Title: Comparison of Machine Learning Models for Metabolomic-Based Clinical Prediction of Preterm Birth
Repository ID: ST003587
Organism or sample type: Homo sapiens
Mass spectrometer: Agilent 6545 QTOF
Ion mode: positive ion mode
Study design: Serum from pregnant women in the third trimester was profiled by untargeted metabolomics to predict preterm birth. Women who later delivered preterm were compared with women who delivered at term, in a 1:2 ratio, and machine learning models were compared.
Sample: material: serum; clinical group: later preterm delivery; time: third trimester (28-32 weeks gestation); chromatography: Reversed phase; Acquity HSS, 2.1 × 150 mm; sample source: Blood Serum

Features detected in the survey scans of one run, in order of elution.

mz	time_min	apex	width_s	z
571.343	7.19	1.2e3	3	1
294.158	7.19	1.2e3	3	-
359.136	7.19	1.1e3	4	-
382.143	7.19	8.9e2	4	-
171.101	7.19	6.2e2	5	-
398.108	7.19	5.9e2	4	-
593.326	7.19	1.1e3	3	1
158.962	7.20	4.5e3	89	-
301.197	7.20	1.3e3	12	-
239.163	7.20	8.2e2	4	-
321.166	7.20	1.2e3	8	-
393.187	7.20	9.1e2	4	-
455.772	7.20	8.3e2	9	-
477.786	7.20	7.9e2	9	-
157.571	7.20	5.8e2	4	-
626.351	7.21	8.6e2	4	1
499.798	7.21	6.3e2	9	-
252.635	7.23	2.1e3	3	2
389.242	7.23	1.5e3	2	-
521.310	7.23	1.2e3	9	2
466.315	7.23	4.2e3	3	1
488.297	7.23	4.1e3	4	1
412.283	7.23	9.9e2	3	-
430.293	7.23	9.1e2	4	-
510.278	7.23	5.8e2	3	-
499.297	7.24	1.4e3	10	-
543.323	7.24	8.3e2	7	2
266.145	7.25	1.7e3	3	2
361.709	7.25	9.0e2	3	2
313.161	7.25	6.9e2	4	-
217.120	7.25	1.3e3	4	-
109.101	7.25	1.2e3	4	-
172.028	7.26	3.2e3	4	-
309.166	7.26	2.7e3	4	-
339.176	7.26	2.5e3	4	1
57.069	7.26	2.0e3	4	-
170.083	7.26	1.3e3	5	2
230.143	7.26	8.2e2	3	-
246.118	7.26	7.1e2	3	-
145.122	7.26	6.4e2	4	-
345.223	7.27	2.6e3	11	1
188.000	7.27	1.9e3	4	-
150.071	7.27	1.8e3	4	2
521.261	7.27	1.6e3	3	1
490.220	7.27	9.2e2	3	-
538.252	7.27	7.2e2	3	-
112.990	7.27	6.7e2	5	-
320.101	7.27	4.2e3	4	-
313.096	7.27	1.8e3	4	1
327.140	7.27	1.3e3	7	-
255.113	7.27	1.1e3	3	-
190.001	7.27	8.5e2	4	-
175.080	7.27	7.8e2	5	-
388.087	7.27	7.5e2	4	-
318.075	7.27	7.3e2	4	-
371.097	7.27	7.2e2	4	-
86.517	7.27	6.3e2	4	-
405.077	7.28	6.3e2	5	-
208.169	7.29	1.3e3	3	-
499.249	7.29	1.4e3	4	1
389.249	7.30	3.0e3	10	-
219.173	7.30	1.2e3	2	-
410.288	7.31	8.6e2	3	-
265.176	7.32	4.2e3	8	1
247.130	7.32	2.2e3	4	-
433.275	7.33	2.1e3	11	1
477.300	7.33	1.4e3	8	-
261.144	7.33	1.0e3	6	-
96.960	7.33	9.0e2	75	-
165.127	7.34	5.7e2	5	-
193.120	7.35	1.1e3	5	-
167.143	7.35	6.8e2	4	-
185.153	7.35	5.9e2	5	-
123.117	7.35	5.8e2	4	-
255.156	7.35	2.0e3	5	1
210.058	7.35	6.6e2	4	-
239.126	7.36	1.1e3	4	-
156.578	7.36	8.3e2	4	-
337.198	7.36	8.0e2	6	-
191.104	7.36	6.5e2	3	-
249.109	7.36	3.0e3	4	1
237.147	7.36	1.0e3	4	-
163.075	7.36	8.4e2	4	-
275.124	7.36	8.4e2	4	-
90.507	7.37	3.4e3	46	-
277.139	7.37	3.0e3	4	1
390.248	7.37	2.7e3	4	1
206.088	7.37	1.5e3	3	-
142.976	7.37	1.3e3	8	-
199.180	7.37	1.1e3	4	-
259.128	7.37	1.1e3	3	-
521.326	7.37	7.3e2	6	-
267.078	7.37	5.8e2	4	-
565.353	7.37	5.8e2	9	-
169.054	7.38	3.2e3	3	-
355.210	7.38	2.5e3	4	-
271.049	7.38	2.3e3	3	1
463.190	7.38	1.6e3	3	1
296.255	7.38	1.4e3	5	-
215.059	7.38	1.3e3	3	-
221.162	7.38	1.2e3	3	-
175.070	7.38	1.2e3	2	-
340.178	7.38	8.5e2	3	-
214.916	7.38	8.2e2	3	-
237.040	7.38	7.5e2	2	-
271.089	7.38	6.0e2	2	-
125.986	7.38	4.3e3	89	-
355.143	7.38	4.2e3	3	1
210.080	7.38	3.0e3	3	1
216.097	7.38	2.7e3	3	1
84.960	7.38	2.3e3	88	-
243.054	7.38	2.2e3	3	1
90.976	7.38	2.2e3	3	-
69.994	7.38	1.8e3	9	-
288.921	7.38	1.5e3	3	-
91.504	7.38	1.2e3	51	-
220.934	7.38	1.1e3	3	-
299.152	7.38	9.5e2	3	-
305.027	7.38	9.1e2	2	-
391.207	7.38	9.0e2	4	-
256.084	7.38	8.2e2	3	-
269.078	7.38	8.0e2	3	-
231.097	7.38	6.0e2	3	-
411.176	7.38	5.9e2	4	-
311.182	7.39	1.6e3	5	-
226.052	7.39	1.2e3	3	-
337.160	7.39	1.5e3	5	1
158.153	7.39	1.4e3	3	-
157.083	7.39	1.1e3	12	-
233.114	7.39	1.0e3	6	-
70.991	7.39	7.2e2	42	-
332.182	7.40	4.1e3	3	1
402.168	7.40	1.9e3	2	1
387.204	7.40	1.7e3	2	-
393.223	7.40	1.1e3	3	-
156.138	7.40	5.9e2	3	-
242.117	7.40	5.6e2	2	-
150.071	7.41	4.4e3	8	2
172.028	7.41	4.4e3	8	-
263.123	7.41	3.3e3	8	-
230.247	7.41	1.8e3	3	-
129.057	7.41	1.4e3	8	-
605.354	7.41	1.4e3	3	1
175.080	7.41	1.2e3	9	-
315.163	7.41	9.9e2	3	-
455.191	7.41	6.2e2	2	-
371.097	7.42	4.2e3	5	1
367.171	7.42	2.5e3	4	1
57.069	7.43	3.1e3	8	-
307.100	7.43	1.2e3	5	-
606.238	7.43	9.4e2	4	-
287.131	7.43	5.9e2	8	-
107.967	7.43	3.1e3	5	-
388.088	7.43	2.7e3	5	1
109.101	7.43	2.1e3	7	-
248.117	7.43	2.1e3	4	-
257.106	7.43	2.0e3	4	-
356.194	7.43	1.7e3	3	-
512.202	7.43	1.5e3	4	-
366.180	7.43	1.5e3	5	2
373.663	7.43	1.4e3	4	2
145.122	7.43	8.5e2	4	-
456.075	7.43	8.0e2	4	-
367.125	7.43	8.0e2	4	-
231.143	7.43	7.6e2	4	-
525.254	7.43	7.0e2	4	-
305.911	7.43	6.1e2	7	-
188.000	7.44	3.8e3	6	1
481.273	7.44	3.6e3	3	1
230.143	7.44	3.4e3	5	2
183.069	7.44	2.4e3	4	1
355.194	7.44	2.2e3	3	2
475.256	7.44	2.0e3	4	1
349.155	7.44	1.9e3	4	1
243.941	7.44	1.3e3	7	-
369.188	7.44	1.3e3	6	2
223.049	7.44	1.1e3	4	-
488.225	7.44	9.3e2	3	-
357.193	7.44	8.1e2	4	-
376.183	7.44	7.4e2	4	-
410.070	7.44	6.4e2	4	-
352.199	7.44	6.1e2	3	-
505.283	7.44	5.7e2	4	-
224.095	7.44	5.6e2	4	-
349.204	7.44	4.0e3	4	2
405.078	7.44	1.6e3	6	-
319.082	7.44	1.5e3	5	-
482.738	7.44	1.3e3	3	2
364.117	7.44	1.2e3	6	-
191.996	7.44	9.3e2	6	-
511.232	7.44	7.9e2	4	-
259.136	7.44	7.8e2	3	-
393.079	7.44	7.2e2	5	-
623.228	7.44	6.8e2	4	-
574.172	7.44	6.6e2	5	-
439.084	7.44	6.0e2	5	-
240.129	7.45	3.2e3	4	2
325.092	7.45	1.8e3	5	-
365.124	7.45	1.5e3	4	-
456.283	7.45	1.1e3	3	2
252.128	7.45	9.9e2	7	-
589.249	7.45	8.5e2	4	-
321.083	7.45	8.0e2	5	-
356.695	7.45	7.7e2	4	-
248.618	7.45	6.5e2	4	-
260.930	7.45	6.5e2	4	-
247.619	7.45	1.6e3	4	-
276.156	7.45	1.6e3	4	-
401.219	7.45	6.4e2	5	-
112.990	7.46	1.0e3	8	-
128.115	7.46	8.0e2	7	-
290.268	7.46	2.5e3	4	1
387.232	7.46	5.9e2	9	-
313.096	7.47	1.1e3	8	1
245.114	7.48	2.3e3	4	-
170.083	7.48	2.0e3	8	-
392.728	7.48	1.1e3	3	-
409.182	7.48	9.0e2	5	-
151.566	7.48	7.3e2	8	-
156.050	7.48	6.6e2	9	-
490.054	7.48	6.2e2	8	-
385.182	7.48	6.4e2	8	-
281.135	7.49	2.3e3	4	1
318.075	7.49	2.0e3	8	-
292.189	7.49	9.2e2	4	-
359.202	7.49	7.2e2	10	-
294.138	7.49	6.5e2	5	-
304.149	7.49	5.9e2	8	-
353.156	7.49	5.7e2	4	-
313.197	7.50	1.9e3	6	-
310.200	7.50	9.5e2	4	-
315.177	7.50	8.2e2	4	-
259.129	7.50	1.5e3	4	-
289.138	7.50	6.8e2	4	-
307.150	7.51	9.9e2	10	-
150.091	7.51	7.9e2	4	-
261.169	7.51	7.9e2	4	-
151.148	7.51	5.6e2	5	-
295.187	7.52	2.0e3	4	1
211.130	7.52	2.4e3	5	-
293.171	7.52	1.9e3	9	-
243.158	7.52	1.2e3	4	-
217.120	7.53	2.0e3	4	-
277.140	7.53	1.7e3	6	-
325.125	7.53	8.0e2	4	-
288.288	7.53	6.3e2	9	-
403.229	7.53	6.1e2	10	-
311.146	7.54	1.1e3	7	-
462.780	7.54	9.0e2	11	-
247.129	7.54	7.3e2	3	-
506.806	7.55	9.1e2	10	2
528.819	7.55	6.8e2	10	-
337.161	7.55	3.7e3	4	1
440.265	7.55	2.3e3	9	2
233.105	7.55	2.0e3	4	1
295.150	7.55	1.6e3	7	1
321.164	7.55	1.2e3	3	2
550.331	7.55	1.2e3	10	-
572.343	7.55	6.9e2	10	2
594.357	7.55	6.7e2	10	-
484.793	7.56	1.0e3	10	2
272.257	7.56	9.3e2	4	-
367.210	7.56	4.4e3	3	1
212.088	7.56	2.6e3	4	2
462.278	7.56	2.1e3	10	1
402.247	7.56	1.3e3	4	1
418.252	7.57	2.0e3	10	2
506.304	7.57	1.6e3	10	1
184.169	7.57	1.5e3	3	-
528.318	7.57	1.3e3	10	-
681.437	7.57	9.9e2	9	-
374.226	7.57	9.7e2	10	2
550.832	7.57	7.1e2	8	-
203.083	7.57	5.9e2	3	-
484.292	7.57	1.9e3	10	-
232.601	7.57	1.3e3	3	-
219.101	7.57	6.7e2	3	-
492.180	7.57	6.4e2	3	-
769.489	7.57	5.6e2	11	-
469.172	7.58	6.2e2	3	-
725.463	7.59	8.8e2	9	1
396.239	7.59	1.8e3	10	2
302.213	7.59	7.5e2	4	-
61.007	7.60	8.6e2	53	-
81.520	7.61	6.9e2	55	-
637.411	7.62	8.0e2	9	-
275.124	7.62	5.7e2	8	-
239.124	7.63	1.3e3	5	-
89.507	7.65	2.8e3	54	-
288.289	7.65	1.8e3	4	1
421.181	7.65	1.6e3	3	1
335.181	7.65	1.4e3	4	-
133.557	7.65	6.3e2	4	-
172.169	7.66	6.9e2	3	-
244.263	7.67	1.8e3	3	-
286.143	7.67	3.5e3	3	1
267.156	7.68	8.8e2	6	-
315.215	7.70	1.3e3	7	-
289.141	7.70	1.0e3	5	-
251.180	7.71	4.0e3	8	1
206.117	7.71	4.4e3	4	1
181.121	7.71	8.2e2	5	-
285.257	7.72	3.2e3	4	1
68.993	7.72	2.0e3	83	-
203.104	7.72	1.2e3	4	-
241.176	7.72	7.4e2	4	-
232.066	7.72	6.8e2	5	-
229.199	7.72	6.1e2	8	-
343.294	7.72	5.8e2	4	-
519.291	7.72	8.9e2	4	-
288.645	7.72	6.6e2	4	-
253.140	7.73	4.4e3	4	1
163.038	7.73	2.1e3	4	-
268.188	7.73	1.5e3	8	-
149.023	7.73	8.5e2	4	-
395.202	7.73	6.3e2	9	-
144.530	7.73	6.4e2	4	-
297.130	7.73	6.0e2	5	-
228.195	7.74	3.7e3	9	-
304.283	7.75	3.1e3	4	1
259.093	7.75	1.2e3	4	-
101.950	7.75	1.9e3	129	-
397.182	7.75	8.7e2	11	-
289.200	7.76	8.0e2	3	-
184.591	7.76	5.6e2	3	-
180.101	7.76	8.9e2	4	-
441.208	7.76	8.4e2	4	-
162.128	7.76	6.8e2	4	-
122.964	7.77	8.7e2	56	-
302.268	7.78	6.8e2	4	-
483.255	7.79	1.5e3	8	-
316.187	7.79	6.9e2	5	-
363.213	7.80	1.5e3	4	1
263.124	7.81	5.8e2	7	-
437.177	7.81	1.8e3	4	1
242.283	7.82	1.2e3	4	-
333.165	7.82	6.7e2	8	-
172.169	7.82	7.2e2	5	-
263.161	7.83	2.6e3	7	-
281.171	7.83	1.4e3	13	-
367.171	7.83	6.2e2	5	-
309.166	7.83	9.2e2	6	-
313.161	7.83	6.7e2	4	-
365.193	7.83	5.8e2	5	-
383.204	7.83	5.8e2	4	-
244.262	7.84	2.7e3	4	1
255.065	7.84	1.8e3	4	-
132.003	7.85	2.8e3	87	-
253.176	7.86	2.6e3	4	1
119.067	7.86	6.8e2	5	-
224.603	7.86	5.9e2	3	-
214.252	7.86	5.9e2	7	-
180.136	7.86	2.5e3	4	-
391.208	7.86	1.9e3	4	1
351.215	7.86	8.9e2	4	1
178.159	7.86	8.7e2	4	-
623.388	7.86	7.9e2	11	-
247.166	7.86	6.7e2	5	-
251.124	7.87	2.7e3	4	1
557.338	7.87	1.3e3	10	-
393.187	7.87	8.4e2	4	-
304.283	7.87	2.3e3	4	1
579.362	7.87	1.2e3	12	1
200.164	7.88	1.1e3	4	-
286.273	7.88	1.2e3	8	-
579.853	7.88	6.3e2	10	-
381.187	7.89	5.9e2	4	-
223.063	7.89	1.5e3	4	-
601.365	7.89	8.0e2	10	-
140.014	7.89	6.5e2	4	-
557.840	7.90	7.2e2	11	2
403.264	7.91	3.6e3	11	1
447.288	7.91	3.3e3	11	1
535.336	7.91	1.9e3	10	-
491.801	7.91	9.7e2	11	-
513.814	7.91	9.5e2	10	-
535.827	7.91	8.7e2	9	-
125.986	7.91	3.7e3	131	-
207.136	7.91	3.0e3	4	1
322.200	7.91	1.2e3	3	-
491.312	7.92	2.5e3	11	1
513.312	7.92	1.7e3	10	1
295.150	7.93	1.2e3	5	-
359.239	7.93	2.0e3	9	-
315.213	7.94	1.2e3	5	-
633.254	7.94	1.1e3	3	1
150.016	7.96	3.6e3	4	-
302.268	7.96	1.2e3	5	-
459.067	7.96	1.2e3	4	1
175.024	7.96	7.9e2	5	-
302.999	7.96	2.4e3	4	1
179.014	7.96	2.3e3	4	2
158.519	7.96	1.4e3	4	-
150.513	7.96	1.3e3	4	-
328.150	7.96	1.2e3	3	-
171.027	7.96	8.4e2	4	-
319.989	7.96	7.7e2	4	-
258.534	7.97	4.3e3	3	2
238.020	7.97	4.0e3	3	2
219.047	7.97	3.0e3	4	1
